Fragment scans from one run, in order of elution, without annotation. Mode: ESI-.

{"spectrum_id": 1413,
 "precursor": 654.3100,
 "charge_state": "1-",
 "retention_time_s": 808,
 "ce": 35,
 "peaks": [[215.146, 11.3], [310.277, 13.4], [376.399, 8.9], [392.293, 6.2], [420.216, 11.9], [438.434, 17.6], [458.310, 26.7], [489.392, 5.3], [567.467, 34.5], [592.460, 38.9], [606.478, 6.1], [610.406, 12.2], [624.525, 9.1], [636.275, 100.0]]}

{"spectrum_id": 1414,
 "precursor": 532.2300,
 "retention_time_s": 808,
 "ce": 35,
 "peaks": [[402.333, 3.6], [414.130, 10.7], [415.209, 3.1], [469.252, 3.4], [470.254, 3.1], [487.227, 10.8], [488.317, 5.8], [496.299, 4.8], [501.369, 5.7], [513.312, 73.2], [514.332, 100.0]]}

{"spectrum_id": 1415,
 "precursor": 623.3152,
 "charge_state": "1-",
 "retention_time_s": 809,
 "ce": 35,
 "peaks": [[468.313, 36.9], [494.454, 4.6], [561.513, 4.6], [604.582, 11.8], [605.407, 100.0]]}

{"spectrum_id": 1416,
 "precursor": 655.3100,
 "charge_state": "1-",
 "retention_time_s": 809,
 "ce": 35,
 "peaks": [[310.286, 3.9], [420.333, 3.3], [438.328, 3.9], [441.263, 4.2], [458.255, 6.4], [521.362, 6.0], [567.379, 8.9], [568.457, 3.8], [592.367, 7.6], [593.478, 3.8], [611.419, 3.7], [636.455, 33.3], [637.386, 100.0]]}

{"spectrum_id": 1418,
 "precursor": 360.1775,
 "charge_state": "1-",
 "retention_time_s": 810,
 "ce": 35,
 "peaks": [[117.983, 3.2], [128.039, 5.1], [166.987, 4.1], [241.154, 24.9], [259.241, 58.0], [298.246, 100.0], [315.209, 22.1], [316.264, 24.0], [341.203, 31.3], [342.180, 73.7]]}

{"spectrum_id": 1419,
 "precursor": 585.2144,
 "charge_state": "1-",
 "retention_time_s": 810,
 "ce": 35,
 "peaks": [[259.186, 22.2], [460.218, 11.0], [468.376, 10.9], [469.320, 25.2], [523.241, 11.7], [537.144, 22.5], [540.362, 75.6], [541.426, 30.9], [542.387, 12.0], [554.836, 23.8], [555.458, 75.5], [566.333, 100.0], [567.371, 71.4], [568.291, 24.8]]}

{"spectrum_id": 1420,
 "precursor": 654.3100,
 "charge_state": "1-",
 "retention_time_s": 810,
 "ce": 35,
 "peaks": [[215.059, 6.3], [310.269, 9.2], [376.266, 12.3], [392.358, 5.4], [420.193, 10.5], [438.310, 13.5], [458.214, 17.3], [489.229, 6.3], [566.301, 6.0], [567.433, 29.1], [592.442, 27.7], [610.271, 16.0], [624.462, 8.3], [636.290, 100.0]]}

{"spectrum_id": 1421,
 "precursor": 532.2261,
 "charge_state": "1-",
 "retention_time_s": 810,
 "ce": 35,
 "peaks": [[414.201, 3.1], [513.441, 21.2], [514.296, 100.0]]}

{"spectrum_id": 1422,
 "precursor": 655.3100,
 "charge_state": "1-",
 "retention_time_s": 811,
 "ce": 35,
 "peaks": [[420.278, 5.1], [438.328, 3.9], [458.316, 8.3], [521.317, 5.3], [567.426, 11.6], [592.420, 7.2], [611.496, 6.6], [624.414, 3.2], [636.354, 26.0], [637.374, 100.0]]}

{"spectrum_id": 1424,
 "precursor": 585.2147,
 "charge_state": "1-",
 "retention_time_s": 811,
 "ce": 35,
 "peaks": [[201.762, 9.6], [259.145, 10.6], [292.122, 100.0], [456.444, 16.7], [469.418, 7.8], [470.355, 9.4], [523.488, 14.4], [540.529, 36.3], [541.379, 27.8], [549.490, 8.1], [555.348, 15.3], [566.362, 85.3], [567.339, 60.8], [568.214, 10.7]]}

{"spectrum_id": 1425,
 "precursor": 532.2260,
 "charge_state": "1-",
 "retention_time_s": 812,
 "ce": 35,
 "peaks": [[513.304, 17.1], [514.277, 100.0]]}

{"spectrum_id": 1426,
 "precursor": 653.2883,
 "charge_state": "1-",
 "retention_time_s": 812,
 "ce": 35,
 "peaks": [[215.211, 7.4], [392.414, 5.1], [420.059, 5.2], [458.180, 12.6], [521.438, 9.2], [567.486, 25.3], [592.471, 20.0], [606.256, 4.6], [610.344, 22.4], [611.371, 4.8], [624.336, 17.3], [625.368, 5.9], [636.386, 56.9], [637.441, 100.0]]}

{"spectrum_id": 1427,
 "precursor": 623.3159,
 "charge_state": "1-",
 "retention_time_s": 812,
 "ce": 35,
 "peaks": [[450.312, 3.0], [468.313, 34.0], [494.490, 5.0], [561.335, 5.4], [605.344, 100.0]]}

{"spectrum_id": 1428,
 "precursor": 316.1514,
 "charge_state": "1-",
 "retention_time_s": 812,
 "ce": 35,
 "peaks": [[127.969, 14.3], [167.082, 13.0], [187.096, 19.6], [200.141, 4.5], [201.122, 8.5], [226.184, 11.4], [227.090, 5.6], [229.195, 13.6], [240.111, 9.0], [254.269, 7.2], [272.186, 30.7], [286.275, 84.4], [297.177, 6.8], [298.157, 100.0]]}

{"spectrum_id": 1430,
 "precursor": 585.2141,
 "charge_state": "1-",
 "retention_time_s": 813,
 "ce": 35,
 "peaks": [[259.273, 22.2], [440.330, 9.5], [455.338, 8.6], [456.411, 31.9], [469.384, 33.9], [522.305, 9.6], [523.280, 7.4], [540.279, 77.4], [541.485, 37.6], [554.409, 9.6], [555.405, 40.6], [566.294, 100.0], [567.353, 70.5], [568.371, 23.4]]}

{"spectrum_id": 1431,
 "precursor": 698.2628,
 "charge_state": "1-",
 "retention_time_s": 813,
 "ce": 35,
 "peaks": [[420.294, 24.0], [440.267, 6.5], [447.372, 9.2], [458.250, 48.7], [464.220, 71.0], [482.375, 10.0], [593.211, 10.1], [611.353, 19.5], [636.398, 17.4], [653.433, 12.1], [668.481, 23.4], [679.353, 24.4], [680.324, 100.0], [681.339, 7.5]]}

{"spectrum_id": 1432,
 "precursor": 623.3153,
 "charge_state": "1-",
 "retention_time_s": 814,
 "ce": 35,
 "peaks": [[450.333, 3.1], [468.336, 37.2], [486.321, 5.4], [493.185, 5.4], [494.418, 4.6], [561.558, 5.0], [578.412, 3.2], [604.503, 7.7], [605.378, 100.0]]}

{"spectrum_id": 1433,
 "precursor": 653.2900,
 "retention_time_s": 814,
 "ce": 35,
 "peaks": [[360.192, 14.9], [431.320, 4.0], [506.395, 6.4], [538.413, 4.3], [549.202, 4.4], [555.315, 5.4], [591.333, 4.1], [608.528, 4.5], [609.376, 25.5], [610.395, 5.1], [617.334, 8.8], [618.334, 4.6], [635.411, 100.0], [636.368, 9.3]]}

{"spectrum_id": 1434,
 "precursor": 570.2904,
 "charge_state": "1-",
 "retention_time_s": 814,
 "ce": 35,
 "peaks": [[394.231, 8.4], [454.349, 7.7], [522.323, 17.8], [526.347, 3.3], [540.371, 100.0], [551.504, 10.2], [552.408, 18.0], [553.381, 3.1]]}

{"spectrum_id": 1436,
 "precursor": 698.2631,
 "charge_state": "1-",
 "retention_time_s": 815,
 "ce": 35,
 "peaks": [[396.333, 7.7], [420.315, 19.8], [440.300, 7.7], [447.309, 8.4], [458.297, 52.0], [464.228, 84.6], [482.333, 13.0], [593.269, 7.5], [611.336, 24.5], [636.372, 19.5], [653.432, 7.8], [668.405, 17.8], [679.530, 32.0], [680.380, 100.0]]}

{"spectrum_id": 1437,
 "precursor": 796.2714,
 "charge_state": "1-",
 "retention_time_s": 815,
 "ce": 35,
 "peaks": [[292.073, 11.9], [466.225, 5.7], [483.254, 10.5], [680.419, 20.7], [681.516, 8.0], [697.491, 4.7], [698.414, 43.8], [751.367, 14.8], [752.461, 8.3], [759.487, 4.2], [760.269, 4.9], [777.395, 100.0], [778.353, 72.8], [779.260, 39.9]]}

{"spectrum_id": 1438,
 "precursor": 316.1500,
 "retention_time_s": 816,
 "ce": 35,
 "peaks": [[103.911, 4.1], [127.934, 13.0], [166.983, 6.4], [187.043, 14.6], [199.116, 3.2], [200.178, 5.4], [201.198, 10.8], [227.143, 3.6], [229.230, 14.1], [254.297, 7.4], [272.264, 16.8], [286.246, 100.0], [297.317, 3.3], [298.169, 54.5]]}

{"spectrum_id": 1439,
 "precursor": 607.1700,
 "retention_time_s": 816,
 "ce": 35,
 "peaks": [[295.964, 6.6], [331.294, 6.5], [458.372, 9.1], [459.276, 8.7], [460.311, 9.8], [477.457, 8.7], [478.383, 13.5], [491.568, 10.8], [519.340, 8.4], [562.386, 33.0], [563.648, 9.5], [576.541, 12.8], [588.296, 100.0], [589.425, 53.2]]}

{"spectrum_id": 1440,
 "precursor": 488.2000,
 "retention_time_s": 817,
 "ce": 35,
 "peaks": [[238.106, 12.8], [356.304, 6.2], [369.291, 20.0], [387.213, 12.6], [425.180, 8.0], [426.306, 31.8], [435.056, 6.5], [443.311, 24.3], [444.334, 77.0], [452.539, 14.7], [453.302, 15.0], [469.451, 79.7], [470.305, 100.0], [471.261, 8.8]]}

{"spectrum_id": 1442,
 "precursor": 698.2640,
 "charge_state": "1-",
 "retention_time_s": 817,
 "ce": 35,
 "peaks": [[420.251, 23.7], [440.344, 8.7], [447.307, 12.9], [458.324, 53.9], [464.234, 81.8], [482.324, 13.1], [593.341, 8.0], [611.269, 25.4], [636.292, 15.1], [653.499, 8.3], [667.934, 7.9], [668.588, 16.8], [679.353, 22.3], [680.326, 100.0]]}

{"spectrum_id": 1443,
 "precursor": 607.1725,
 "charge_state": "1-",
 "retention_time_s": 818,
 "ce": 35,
 "peaks": [[215.199, 6.9], [375.343, 6.8], [451.152, 5.8], [477.404, 14.7], [478.408, 5.1], [491.360, 12.8], [493.195, 7.4], [518.936, 8.0], [562.452, 15.2], [563.409, 16.3], [576.273, 14.9], [577.390, 5.3], [588.291, 100.0], [589.317, 36.8]]}

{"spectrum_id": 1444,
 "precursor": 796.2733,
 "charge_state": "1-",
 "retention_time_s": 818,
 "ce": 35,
 "peaks": [[292.032, 15.8], [466.208, 11.5], [483.194, 15.0], [503.200, 7.4], [593.093, 6.1], [680.374, 20.4], [681.411, 8.4], [698.417, 44.6], [734.425, 8.3], [751.568, 9.8], [752.481, 18.4], [777.394, 39.9], [778.399, 100.0], [779.315, 26.8]]}

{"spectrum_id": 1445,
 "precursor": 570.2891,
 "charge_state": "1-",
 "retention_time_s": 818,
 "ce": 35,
 "peaks": [[394.259, 8.9], [444.157, 3.7], [454.500, 12.7], [522.349, 18.2], [525.396, 4.3], [526.390, 4.5], [540.388, 100.0], [551.282, 12.2], [552.285, 23.4]]}

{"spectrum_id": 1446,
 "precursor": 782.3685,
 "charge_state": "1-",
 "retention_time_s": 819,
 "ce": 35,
 "peaks": [[313.094, 8.1], [343.257, 21.7], [420.380, 4.9], [438.316, 6.6], [568.415, 6.5], [586.338, 56.4], [606.366, 11.4], [734.431, 8.6], [737.632, 6.5], [751.325, 7.2], [752.494, 22.4], [763.489, 22.4], [764.429, 100.0], [765.417, 5.4]]}

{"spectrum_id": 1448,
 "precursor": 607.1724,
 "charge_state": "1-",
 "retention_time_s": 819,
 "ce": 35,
 "peaks": [[364.422, 6.4], [375.286, 12.8], [478.254, 17.1], [491.481, 8.6], [519.466, 12.0], [562.403, 17.5], [563.389, 41.2], [571.200, 6.7], [572.421, 7.2], [576.284, 15.6], [577.448, 11.5], [588.301, 100.0], [589.342, 52.1], [597.945, 5.9]]}

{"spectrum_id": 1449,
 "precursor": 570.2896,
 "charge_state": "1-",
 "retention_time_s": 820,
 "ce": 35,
 "peaks": [[394.314, 6.4], [454.421, 4.8], [522.372, 15.8], [525.300, 3.3], [526.326, 11.6], [540.342, 100.0], [551.276, 3.5], [552.302, 24.9], [553.555, 3.3]]}

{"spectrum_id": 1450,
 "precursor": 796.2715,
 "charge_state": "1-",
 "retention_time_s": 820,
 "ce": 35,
 "peaks": [[292.071, 15.0], [383.290, 7.0], [483.277, 13.6], [503.145, 5.5], [680.347, 21.0], [681.442, 10.4], [698.468, 44.4], [733.474, 6.2], [751.604, 15.7], [752.390, 16.9], [760.371, 5.2], [777.386, 100.0], [778.407, 90.1], [779.403, 37.4]]}

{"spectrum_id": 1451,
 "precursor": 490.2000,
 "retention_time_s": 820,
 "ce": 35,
 "peaks": [[356.243, 3.2], [446.345, 9.4], [472.307, 100.0]]}

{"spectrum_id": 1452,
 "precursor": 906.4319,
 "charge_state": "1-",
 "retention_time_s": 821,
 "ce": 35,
 "peaks": [[713.490, 12.1], [757.433, 6.5], [775.401, 6.7], [788.478, 3.4], [801.563, 3.2], [818.460, 12.1], [819.530, 7.0], [832.434, 9.5], [844.389, 6.7], [862.450, 100.0], [876.420, 6.7], [887.626, 5.7], [888.474, 19.2]]}

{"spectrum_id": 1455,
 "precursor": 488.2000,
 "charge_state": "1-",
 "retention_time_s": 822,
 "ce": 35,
 "peaks": [[238.031, 8.2], [313.307, 11.8], [357.290, 8.1], [369.289, 21.1], [373.309, 7.4], [387.345, 17.9], [426.110, 36.8], [435.303, 5.7], [444.350, 89.3], [452.486, 8.4], [453.302, 13.5], [469.385, 35.8], [470.297, 100.0], [471.197, 9.2]]}

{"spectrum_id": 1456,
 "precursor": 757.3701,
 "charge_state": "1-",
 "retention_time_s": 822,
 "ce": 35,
 "peaks": [[609.379, 4.0], [713.456, 3.4], [738.655, 11.3], [739.413, 100.0]]}

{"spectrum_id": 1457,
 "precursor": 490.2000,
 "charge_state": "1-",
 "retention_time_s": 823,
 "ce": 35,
 "peaks": [[356.252, 4.8], [373.174, 3.5], [445.341, 5.6], [446.317, 11.6], [471.244, 4.6], [472.336, 100.0]]}

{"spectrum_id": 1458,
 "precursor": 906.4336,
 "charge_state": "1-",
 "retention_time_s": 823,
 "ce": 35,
 "peaks": [[713.380, 12.1], [757.395, 7.4], [775.546, 5.0], [801.474, 3.3], [818.434, 14.2], [819.459, 6.8], [832.413, 8.8], [844.475, 7.8], [862.427, 100.0], [876.417, 7.8], [887.590, 4.9], [888.470, 20.3]]}

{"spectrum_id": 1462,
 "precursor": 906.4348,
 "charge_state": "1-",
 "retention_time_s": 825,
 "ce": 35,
 "peaks": [[713.460, 10.8], [757.500, 7.8], [775.112, 3.8], [818.464, 14.5], [819.464, 7.2], [832.490, 10.0], [844.402, 6.8], [862.495, 100.0], [876.428, 7.7], [887.658, 4.0], [888.451, 17.9]]}

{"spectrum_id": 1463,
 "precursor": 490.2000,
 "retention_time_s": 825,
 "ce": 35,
 "peaks": [[356.132, 3.7], [446.335, 5.1], [472.241, 100.0]]}

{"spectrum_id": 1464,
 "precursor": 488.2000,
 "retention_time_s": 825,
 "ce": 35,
 "peaks": [[238.101, 10.6], [258.254, 5.2], [313.194, 7.7], [357.061, 7.7], [358.655, 6.1], [369.175, 25.9], [387.264, 32.1], [426.220, 31.5], [444.339, 93.8], [453.295, 11.1], [458.200, 6.0], [469.334, 32.1], [470.276, 100.0], [471.261, 7.0]]}

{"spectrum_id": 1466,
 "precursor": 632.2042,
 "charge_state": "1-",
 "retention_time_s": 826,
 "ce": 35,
 "peaks": [[341.079, 29.1], [383.249, 24.2], [413.074, 8.3], [442.919, 37.7], [499.112, 10.2], [502.990, 47.5], [516.374, 8.9], [570.529, 7.0], [587.363, 10.1], [588.431, 14.6], [596.449, 18.8], [602.392, 21.1], [613.324, 91.0], [614.308, 100.0]]}

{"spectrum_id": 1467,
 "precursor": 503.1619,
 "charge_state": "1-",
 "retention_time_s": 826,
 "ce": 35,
 "peaks": [[261.257, 46.3], [321.025, 7.8], [340.917, 11.0], [356.333, 7.6], [373.211, 13.8], [374.341, 7.3], [389.371, 8.7], [442.925, 7.4], [458.455, 16.0], [459.336, 17.2], [469.301, 21.5], [484.309, 26.0], [485.321, 61.1], [486.389, 100.0]]}

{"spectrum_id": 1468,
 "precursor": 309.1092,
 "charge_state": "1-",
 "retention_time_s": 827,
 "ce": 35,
 "peaks": [[180.011, 9.2], [291.107, 100.0]]}

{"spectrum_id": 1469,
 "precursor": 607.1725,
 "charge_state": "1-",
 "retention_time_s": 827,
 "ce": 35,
 "peaks": [[341.269, 8.3], [375.189, 29.4], [478.448, 10.0], [492.454, 13.3], [493.319, 5.2], [506.420, 5.6], [519.439, 11.7], [545.240, 6.4], [563.328, 53.1], [564.443, 26.7], [577.431, 10.2], [578.412, 8.0], [589.316, 100.0], [590.359, 50.2]]}

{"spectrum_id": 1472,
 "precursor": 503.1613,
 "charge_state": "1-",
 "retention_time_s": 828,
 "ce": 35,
 "peaks": [[261.169, 37.1], [339.301, 3.8], [341.097, 9.8], [373.445, 15.0], [383.204, 8.9], [389.358, 9.9], [443.139, 8.0], [458.378, 15.0], [459.371, 15.2], [469.295, 24.7], [473.509, 5.7], [484.350, 26.6], [485.330, 23.7], [486.425, 100.0]]}

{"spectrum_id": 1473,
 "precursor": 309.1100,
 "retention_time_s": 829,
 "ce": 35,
 "peaks": [[179.988, 7.7], [291.123, 100.0]]}

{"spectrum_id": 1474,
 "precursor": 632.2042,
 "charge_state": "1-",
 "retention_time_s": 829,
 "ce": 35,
 "peaks": [[410.400, 6.1], [458.361, 5.4], [483.368, 5.5], [486.302, 8.2], [517.455, 8.0], [570.447, 9.6], [572.542, 9.5], [584.414, 11.2], [588.477, 22.0], [597.458, 7.2], [598.276, 5.4], [602.452, 66.2], [614.405, 100.0], [615.415, 36.2]]}

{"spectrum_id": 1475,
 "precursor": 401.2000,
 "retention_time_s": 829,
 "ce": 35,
 "peaks": [[127.980, 24.8], [199.068, 12.9], [201.213, 11.6], [272.320, 14.8], [312.223, 8.3], [357.415, 6.6], [371.139, 7.6], [383.220, 100.0]]}

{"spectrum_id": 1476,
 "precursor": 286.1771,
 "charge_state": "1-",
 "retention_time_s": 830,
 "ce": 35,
 "peaks": [[87.984, 61.4], [102.002, 3.6], [130.129, 6.2], [183.121, 19.7], [187.143, 5.8], [197.167, 100.0], [213.967, 6.2], [228.239, 3.2], [238.230, 7.0], [242.262, 60.2], [244.171, 23.8], [267.183, 15.5], [268.021, 7.5], [269.129, 36.2]]}

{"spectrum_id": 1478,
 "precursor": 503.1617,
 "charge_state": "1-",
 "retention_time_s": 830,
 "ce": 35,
 "peaks": [[242.172, 5.6], [261.232, 42.9], [329.237, 6.8], [340.997, 9.4], [373.319, 21.9], [374.275, 7.1], [389.343, 8.0], [458.337, 16.8], [459.390, 9.3], [469.245, 24.0], [473.406, 8.0], [484.295, 36.3], [485.322, 25.8], [486.350, 100.0]]}

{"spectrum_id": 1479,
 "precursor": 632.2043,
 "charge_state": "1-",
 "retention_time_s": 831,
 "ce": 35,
 "peaks": [[242.079, 14.5], [384.100, 5.4], [398.489, 9.0], [443.184, 10.9], [509.282, 8.1], [584.242, 7.1], [588.424, 36.7], [589.412, 9.1], [596.459, 9.4], [598.055, 10.0], [602.415, 79.9], [603.380, 12.5], [614.480, 100.0], [615.526, 42.0]]}

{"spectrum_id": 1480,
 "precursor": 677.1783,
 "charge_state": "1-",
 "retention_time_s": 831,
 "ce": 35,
 "peaks": [[502.455, 8.4], [503.244, 5.0], [596.437, 5.6], [632.332, 12.1], [633.425, 7.9], [640.256, 5.2], [641.503, 15.0], [642.407, 6.9], [645.411, 5.9], [646.406, 29.7], [647.449, 11.6], [658.377, 100.0], [659.346, 57.6], [667.972, 6.9]]}

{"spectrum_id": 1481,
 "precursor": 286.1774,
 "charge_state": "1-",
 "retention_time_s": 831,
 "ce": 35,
 "peaks": [[87.866, 89.3], [130.009, 4.5], [183.117, 8.0], [197.062, 100.0], [211.160, 10.2], [214.186, 3.1], [242.258, 36.5], [244.211, 7.8], [256.228, 3.6], [268.168, 4.7], [269.105, 13.4]]}

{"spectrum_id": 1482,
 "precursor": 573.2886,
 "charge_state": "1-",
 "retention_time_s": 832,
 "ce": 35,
 "peaks": [[443.410, 3.0], [457.314, 3.2], [458.313, 3.9], [511.378, 4.0], [528.390, 8.6], [529.338, 8.3], [537.328, 3.4], [538.394, 6.5], [542.390, 9.1], [543.470, 5.7], [554.492, 41.4], [555.343, 100.0], [556.337, 4.9]]}

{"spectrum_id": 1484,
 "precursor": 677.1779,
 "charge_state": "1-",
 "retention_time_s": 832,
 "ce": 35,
 "peaks": [[389.278, 5.0], [458.289, 5.8], [561.414, 8.6], [589.195, 4.2], [596.517, 5.3], [632.303, 13.4], [639.785, 4.1], [640.648, 5.3], [641.575, 5.1], [642.446, 4.6], [646.407, 55.9], [647.435, 9.9], [658.364, 100.0], [659.341, 25.7]]}

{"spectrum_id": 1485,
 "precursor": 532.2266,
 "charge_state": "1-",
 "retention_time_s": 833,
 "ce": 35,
 "peaks": [[513.590, 8.2], [514.310, 100.0]]}

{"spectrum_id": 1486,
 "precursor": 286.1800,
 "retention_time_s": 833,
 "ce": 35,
 "peaks": [[87.996, 90.1], [116.024, 3.6], [183.045, 6.8], [187.079, 3.4], [197.117, 100.0], [211.158, 9.1], [242.290, 49.8], [244.205, 5.8], [268.228, 6.7], [269.271, 12.8]]}

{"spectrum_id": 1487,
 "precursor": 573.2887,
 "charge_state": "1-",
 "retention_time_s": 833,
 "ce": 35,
 "peaks": [[511.383, 5.9], [528.426, 3.3], [529.424, 4.4], [537.110, 3.2], [538.379, 7.7], [542.428, 3.9], [554.526, 19.7], [555.386, 100.0], [556.305, 3.2]]}

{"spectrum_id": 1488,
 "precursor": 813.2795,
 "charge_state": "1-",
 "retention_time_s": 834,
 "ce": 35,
 "peaks": [[291.122, 17.5], [309.104, 91.5], [453.449, 3.6], [639.453, 8.8], [665.563, 3.9], [683.680, 9.0], [684.494, 5.4], [711.670, 3.6], [714.733, 3.6], [715.461, 9.8], [768.528, 11.7], [769.479, 8.9], [794.289, 10.8], [795.347, 100.0]]}

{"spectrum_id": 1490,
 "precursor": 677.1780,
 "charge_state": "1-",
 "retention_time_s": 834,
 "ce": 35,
 "peaks": [[388.477, 3.7], [513.271, 4.3], [588.264, 3.8], [596.381, 4.9], [614.406, 8.6], [632.370, 15.1], [633.341, 7.7], [640.325, 6.2], [641.356, 6.1], [645.807, 7.1], [646.462, 60.8], [647.553, 5.1], [658.386, 100.0], [659.431, 28.5]]}

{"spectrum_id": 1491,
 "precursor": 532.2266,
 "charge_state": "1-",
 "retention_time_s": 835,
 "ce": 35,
 "peaks": [[487.379, 3.4], [496.272, 3.7], [513.454, 17.9], [514.308, 100.0]]}

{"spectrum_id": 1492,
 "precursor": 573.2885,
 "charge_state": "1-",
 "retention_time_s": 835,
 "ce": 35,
 "peaks": [[511.368, 4.5], [528.396, 7.1], [529.385, 4.8], [537.368, 4.0], [538.405, 6.0], [542.375, 6.9], [554.323, 24.0], [555.350, 100.0], [556.347, 3.9]]}

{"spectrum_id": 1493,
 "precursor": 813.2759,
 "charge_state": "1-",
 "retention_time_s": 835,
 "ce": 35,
 "peaks": [[291.251, 19.6], [308.142, 4.8], [309.200, 52.2], [357.363, 3.7], [683.633, 8.3], [684.523, 5.5], [715.436, 8.3], [751.495, 8.6], [768.587, 7.6], [769.531, 22.4], [777.479, 5.5], [783.512, 5.4], [794.408, 12.2], [795.500, 100.0]]}

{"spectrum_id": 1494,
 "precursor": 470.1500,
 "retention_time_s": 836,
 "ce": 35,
 "peaks": [[210.199, 6.6], [221.011, 7.2], [241.054, 6.7], [241.918, 25.2], [265.032, 16.3], [341.199, 8.6], [354.396, 34.1], [355.252, 13.4], [378.316, 9.2], [380.295, 7.7], [426.170, 15.4], [440.493, 6.6], [451.389, 15.7], [452.375, 100.0]]}

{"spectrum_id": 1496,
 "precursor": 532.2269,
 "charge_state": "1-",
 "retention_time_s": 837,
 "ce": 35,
 "peaks": [[416.335, 4.3], [487.286, 7.2], [488.408, 5.7], [496.361, 4.7], [502.381, 3.6], [513.402, 25.7], [514.322, 100.0]]}

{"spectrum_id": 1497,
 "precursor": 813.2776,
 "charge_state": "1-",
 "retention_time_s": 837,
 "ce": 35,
 "peaks": [[255.850, 3.8], [291.183, 18.2], [309.121, 79.5], [618.251, 4.1], [651.412, 3.9], [683.459, 9.6], [700.498, 4.1], [715.289, 8.7], [751.493, 4.2], [768.400, 9.7], [769.463, 14.2], [783.517, 4.7], [794.640, 24.8], [795.374, 100.0]]}

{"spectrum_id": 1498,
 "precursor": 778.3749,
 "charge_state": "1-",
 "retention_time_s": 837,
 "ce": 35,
 "peaks": [[585.352, 22.3], [628.644, 4.4], [629.460, 13.0], [647.512, 9.7], [660.407, 5.8], [673.341, 7.0], [690.333, 8.2], [691.408, 18.8], [704.355, 17.3], [716.485, 8.6], [734.391, 100.0], [748.477, 20.7], [759.716, 4.8], [760.423, 37.6]]}

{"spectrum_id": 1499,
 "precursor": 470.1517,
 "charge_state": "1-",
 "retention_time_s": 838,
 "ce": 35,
 "peaks": [[242.187, 8.0], [243.142, 5.9], [268.295, 8.8], [323.186, 9.6], [341.198, 19.8], [354.660, 20.5], [355.350, 39.1], [380.381, 9.0], [408.111, 5.8], [426.253, 17.5], [435.347, 10.7], [440.458, 23.6], [451.480, 18.8], [452.361, 100.0]]}

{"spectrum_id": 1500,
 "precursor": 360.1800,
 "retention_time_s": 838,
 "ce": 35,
 "peaks": [[127.928, 9.1], [167.133, 3.4], [210.071, 3.6], [214.022, 3.2], [231.207, 10.4], [241.204, 23.9], [244.189, 4.9], [259.172, 48.1], [272.255, 3.1], [298.255, 82.5], [315.194, 42.2], [316.273, 44.2], [341.272, 10.3], [342.188, 100.0]]}

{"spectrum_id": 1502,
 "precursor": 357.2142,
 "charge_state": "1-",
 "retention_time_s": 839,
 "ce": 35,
 "peaks": [[115.058, 17.3], [127.065, 26.8], [145.060, 27.2], [152.081, 62.0], [158.999, 26.6], [167.096, 21.7], [211.180, 100.0], [214.064, 12.1], [215.214, 6.1], [224.181, 9.9], [268.192, 12.8], [295.275, 8.8], [313.307, 52.7], [339.334, 47.8]]}

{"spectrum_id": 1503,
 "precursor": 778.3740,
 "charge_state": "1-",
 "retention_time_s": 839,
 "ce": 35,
 "peaks": [[585.405, 20.4], [628.409, 5.4], [629.353, 16.5], [646.679, 3.2], [647.476, 8.9], [660.518, 4.0], [673.372, 7.0], [690.433, 10.2], [691.498, 17.7], [704.500, 13.0], [716.398, 6.4], [734.428, 100.0], [748.373, 18.8], [760.398, 46.3]]}

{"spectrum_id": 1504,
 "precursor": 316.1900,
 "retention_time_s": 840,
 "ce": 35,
 "peaks": [[104.012, 4.1], [187.002, 3.4], [229.183, 19.6], [254.212, 9.4], [272.138, 6.0], [286.203, 100.0], [298.261, 65.7]]}

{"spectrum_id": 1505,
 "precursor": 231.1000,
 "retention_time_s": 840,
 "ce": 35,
 "peaks": [[130.049, 9.3], [187.023, 100.0]]}

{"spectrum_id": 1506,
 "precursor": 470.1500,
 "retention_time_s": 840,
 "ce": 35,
 "peaks": [[179.102, 10.7], [242.279, 9.3], [298.087, 9.1], [338.117, 11.1], [341.184, 24.7], [354.395, 15.4], [355.416, 100.0], [426.403, 33.7], [428.236, 11.2], [435.324, 17.4], [440.388, 39.7], [452.303, 95.3], [453.226, 50.4], [461.698, 9.0]]}

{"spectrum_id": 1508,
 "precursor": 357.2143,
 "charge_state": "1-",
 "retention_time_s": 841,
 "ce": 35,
 "peaks": [[115.015, 40.6], [127.099, 19.7], [144.985, 31.9], [152.049, 100.0], [159.055, 41.0], [167.102, 25.4], [211.184, 99.4], [214.156, 15.5], [224.164, 24.2], [258.311, 10.8], [268.091, 31.0], [313.277, 87.0], [338.183, 11.1], [339.222, 66.4]]}

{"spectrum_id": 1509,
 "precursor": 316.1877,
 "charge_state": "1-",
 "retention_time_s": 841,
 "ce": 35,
 "peaks": [[103.948, 4.5], [187.107, 3.1], [223.168, 3.2], [229.225, 22.0], [254.222, 7.8], [272.260, 5.5], [286.161, 100.0], [298.198, 29.1]]}

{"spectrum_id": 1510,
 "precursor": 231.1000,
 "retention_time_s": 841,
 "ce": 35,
 "peaks": [[130.044, 9.0], [186.996, 100.0]]}

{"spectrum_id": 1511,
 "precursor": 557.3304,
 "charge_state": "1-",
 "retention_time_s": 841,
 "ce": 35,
 "peaks": [[238.156, 12.1], [256.225, 3.2], [369.252, 100.0], [426.246, 22.7], [442.295, 3.7], [495.436, 3.7], [509.396, 5.2], [513.317, 15.0], [521.348, 4.9], [526.200, 5.7], [527.389, 6.8], [538.387, 6.5], [539.354, 62.4], [547.726, 3.1]]}

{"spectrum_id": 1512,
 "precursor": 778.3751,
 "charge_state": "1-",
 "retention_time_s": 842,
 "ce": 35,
 "peaks": [[585.429, 22.0], [628.648, 5.4], [629.397, 9.4], [647.417, 7.5], [660.424, 4.8], [673.384, 5.7], [690.342, 11.1], [691.483, 18.8], [704.377, 16.0], [716.370, 6.3], [734.426, 100.0], [748.389, 18.7], [760.459, 39.8]]}

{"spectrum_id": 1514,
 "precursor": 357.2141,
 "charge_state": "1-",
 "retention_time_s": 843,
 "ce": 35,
 "peaks": [[115.037, 28.0], [126.998, 28.5], [145.055, 31.4], [152.021, 97.5], [159.079, 37.0], [167.016, 33.8], [211.070, 100.0], [214.260, 20.0], [215.264, 7.3], [224.188, 19.1], [268.072, 26.1], [294.868, 5.7], [313.249, 65.6], [339.340, 41.7]]}

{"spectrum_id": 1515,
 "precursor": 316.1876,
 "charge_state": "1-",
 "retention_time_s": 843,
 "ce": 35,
 "peaks": [[103.961, 4.2], [229.150, 20.3], [254.285, 9.5], [272.204, 6.3], [286.198, 100.0], [298.150, 19.7]]}

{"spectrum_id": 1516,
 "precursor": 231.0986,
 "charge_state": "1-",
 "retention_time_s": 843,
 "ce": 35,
 "peaks": [[130.065, 9.0], [187.021, 100.0]]}

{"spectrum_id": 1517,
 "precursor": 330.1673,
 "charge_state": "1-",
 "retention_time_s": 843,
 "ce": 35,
 "peaks": [[127.996, 64.2], [130.065, 5.0], [146.097, 7.9], [181.085, 6.8], [196.246, 4.7], [201.075, 100.0], [223.107, 81.9], [240.164, 58.5], [241.127, 34.9], [258.204, 8.3], [285.285, 6.2], [286.198, 23.7], [311.296, 4.4], [312.266, 83.0]]}

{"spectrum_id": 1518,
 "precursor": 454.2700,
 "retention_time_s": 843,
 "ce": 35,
 "peaks": [[195.040, 4.3], [198.125, 7.9], [206.161, 7.3], [224.144, 17.1], [242.160, 48.0], [290.185, 21.9], [308.328, 100.0], [338.260, 4.3], [409.316, 10.8], [410.354, 7.5], [423.242, 15.8], [435.273, 25.8], [436.386, 37.7], [437.257, 5.0]]}

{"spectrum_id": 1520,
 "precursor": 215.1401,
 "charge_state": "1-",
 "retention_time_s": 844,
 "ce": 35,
 "peaks": [[115.936, 35.5], [171.093, 100.0], [197.168, 3.1]]}

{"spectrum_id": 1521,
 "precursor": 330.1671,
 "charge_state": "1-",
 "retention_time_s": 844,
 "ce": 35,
 "peaks": [[128.033, 58.7], [130.077, 7.1], [146.161, 7.6], [181.070, 3.9], [201.112, 100.0], [215.162, 4.4], [223.220, 80.6], [240.149, 81.8], [241.171, 47.1], [258.219, 6.9], [286.295, 29.8], [300.239, 4.2], [311.705, 11.4], [312.307, 93.2]]}

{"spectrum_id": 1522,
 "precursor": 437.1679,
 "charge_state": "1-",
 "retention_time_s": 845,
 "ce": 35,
 "peaks": [[128.024, 3.7], [167.108, 3.2], [180.050, 3.4], [256.123, 4.1], [291.189, 100.0], [330.229, 3.1], [392.235, 4.3], [393.379, 4.8], [418.410, 3.2], [419.235, 36.9]]}

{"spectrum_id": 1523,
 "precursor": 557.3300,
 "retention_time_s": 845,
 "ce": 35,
 "peaks": [[195.128, 3.7], [215.086, 9.0], [238.090, 9.9], [369.266, 100.0], [426.269, 21.0], [512.341, 3.2], [513.306, 9.0], [539.266, 61.7], [547.582, 3.5]]}

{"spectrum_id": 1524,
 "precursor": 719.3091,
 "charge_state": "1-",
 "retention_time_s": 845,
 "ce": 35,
 "peaks": [[383.228, 5.0], [503.240, 5.6], [557.402, 44.0], [629.482, 18.1], [639.312, 7.0], [674.400, 14.5], [675.411, 8.8], [682.223, 5.5], [683.330, 13.0], [688.687, 9.5], [689.461, 5.1], [700.330, 94.7], [701.338, 100.0], [702.264, 5.9]]}

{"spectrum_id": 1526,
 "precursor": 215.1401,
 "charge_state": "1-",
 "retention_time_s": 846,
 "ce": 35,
 "peaks": [[116.024, 40.1], [171.113, 100.0]]}

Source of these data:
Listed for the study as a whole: food metagenome, blank sample
MS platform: LTQ-FT (Thermo Fisher Scientific)
Sample: food: Natto; organism: food metagenome
Dataset: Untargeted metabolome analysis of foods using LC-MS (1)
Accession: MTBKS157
